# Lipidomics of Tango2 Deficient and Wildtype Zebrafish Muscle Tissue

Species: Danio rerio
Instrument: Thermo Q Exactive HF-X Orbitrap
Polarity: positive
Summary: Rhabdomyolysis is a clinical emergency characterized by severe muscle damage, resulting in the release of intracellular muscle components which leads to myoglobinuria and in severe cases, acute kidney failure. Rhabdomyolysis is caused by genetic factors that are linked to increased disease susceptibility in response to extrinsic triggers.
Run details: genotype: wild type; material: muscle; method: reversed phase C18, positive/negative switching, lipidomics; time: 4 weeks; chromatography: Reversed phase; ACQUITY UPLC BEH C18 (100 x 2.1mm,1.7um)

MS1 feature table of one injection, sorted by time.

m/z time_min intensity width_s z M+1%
828.6123 10.58 5.4e8 6 1 51
750.6015 10.58 4.6e7 7 1 49
818.5701 10.60 4.4e7 8 1 52
651.5353 10.62 5.9e8 8 1 46
734.5703 10.64 3.8e9 9 1 45
792.5545 10.64 1.1e9 8 1 52
1468.1342 10.64 2.1e8 6 1 91
1584.1009 10.64 1.0e8 6 1 112
1526.1155 10.64 6.3e7 8 1 98
1494.1500 10.66 1.0e9 8 1 96
1552.1335 10.66 1.4e8 8 1 103
1520.1656 10.69 1.6e9 8 1 95
810.6014 10.69 5.3e8 9 1 53
1570.1814 10.69 1.1e8 8 1 96
1544.1659 10.69 4.4e7 9 1 99
1596.1982 10.69 3.7e7 9 1 107
760.5859 10.71 1.1e10 10 1 47
1546.1808 10.73 4.6e8 9 1 97
718.5748 10.73 7.0e7 9 1 43
744.5908 10.75 1.5e8 8 1 45
520.5093 10.75 8.5e7 6 1 37
264.2687 10.75 4.2e7 6 1 22
731.6069 10.77 1.4e8 6 1 40
750.5444 10.77 9.7e7 8 1 47
550.6290 10.77 9.1e7 6 1 38
782.5679 10.77 8.3e7 9 1 47
706.5746 10.77 4.4e7 6 1 43
812.6170 10.79 1.0e9 8 1 52
834.6011 10.79 1.1e8 19 1 56
1598.2121 10.79 5.2e7 9 1 92
780.5543 10.79 5.2e7 8 1 50
818.6059 10.79 4.5e7 6 1 54
645.5459 10.79 4.1e7 6 1 48
671.5612 10.79 4.0e7 6 1 40
848.6168 10.81 1.5e8 8 1 53
808.5839 10.81 1.2e8 8 1 57
842.6286 10.81 3.9e7 8 1 54
786.6016 10.84 5.4e9 10 1 49
1572.1958 10.84 1.9e8 12 1 97
617.5144 10.84 4.4e7 8 1 41
634.5413 10.84 3.6e7 8 1 57
335.2581 10.84 3.6e7 6 1 23
1554.1488 10.86 3.5e7 7 1 107
768.5546 10.88 6.2e8 7 1 48
627.5351 10.88 3.8e8 7 1 44
1534.1818 10.88 8.2e7 9 1 97
794.5694 10.88 8.1e7 8 1 51
1560.1976 10.88 7.0e7 8 1 86
1536.1012 10.88 5.4e7 7 1 99
653.5509 10.88 4.7e7 8 1 47
748.5857 10.90 1.9e9 8 1 45
820.6221 10.90 5.4e8 7 1 53
718.5388 10.90 1.7e8 8 1 44
577.5195 10.90 1.6e8 8 1 40
862.6327 10.90 1.4e8 9 1 58
1486.0862 10.90 4.1e7 7 1 88
774.6016 10.92 3.8e9 17 1 49
1549.2002 10.92 1.1e8 7 1 50
1522.1811 10.92 8.9e7 7 1 95
796.6224 10.92 5.8e7 7 1 50
658.5409 10.92 3.5e7 7 1 45
809.6567 10.94 7.2e7 8 1 53
1610.2128 10.94 3.8e7 6 1 110
836.6170 10.97 1.2e9 8 1 53
990.6957 10.97 3.4e8 6 1 63
802.6266 10.97 6.7e7 21 1 43
745.6230 10.99 1.2e8 6 1 45
776.5599 11.01 4.9e8 8 1 50
806.5697 11.01 5.2e7 9 1 55
635.5406 11.01 5.0e7 8 1 47
603.5352 11.03 1.7e8 8 1 44
744.5547 11.05 2.2e8 8 1 45
744.5914 11.05 1.3e8 7 1 42
824.6164 11.05 6.7e7 6 1 51
718.5747 11.05 4.0e7 8 1 45
796.5826 11.07 1.1e8 13 1 45
778.5753 11.12 1.6e8 7 1 50
637.5564 11.12 6.3e7 7 1 46
826.6329 11.12 3.9e7 24 - -
720.5911 11.14 2.7e8 7 1 47
796.6229 11.14 1.3e8 7 1 51
888.6488 11.14 1.2e8 7 1 58
822.6388 11.14 5.9e7 7 1 49
746.6068 11.16 7.6e8 8 1 47
794.5705 11.16 3.8e8 8 1 52
862.6334 11.16 2.2e8 7 1 54
653.5513 11.16 2.2e8 8 1 49
772.6224 11.16 8.8e7 15 1 52
800.6173 11.18 3.7e8 18 1 50
839.6366 11.21 9.3e7 7 1 30
629.5512 11.21 4.4e7 8 1 50
771.5743 11.21 4.0e7 9 - -
752.5603 11.25 1.0e8 7 1 49
732.5555 11.25 4.5e7 8 1 53
591.5355 11.25 4.1e7 8 1 41
850.6328 11.27 5.1e7 9 1 57
856.6438 11.29 9.4e7 7 1 53
814.6328 11.36 7.0e8 13 1 53
575.5040 11.36 4.6e7 11 1 40
601.5194 11.36 4.1e7 8 1 47
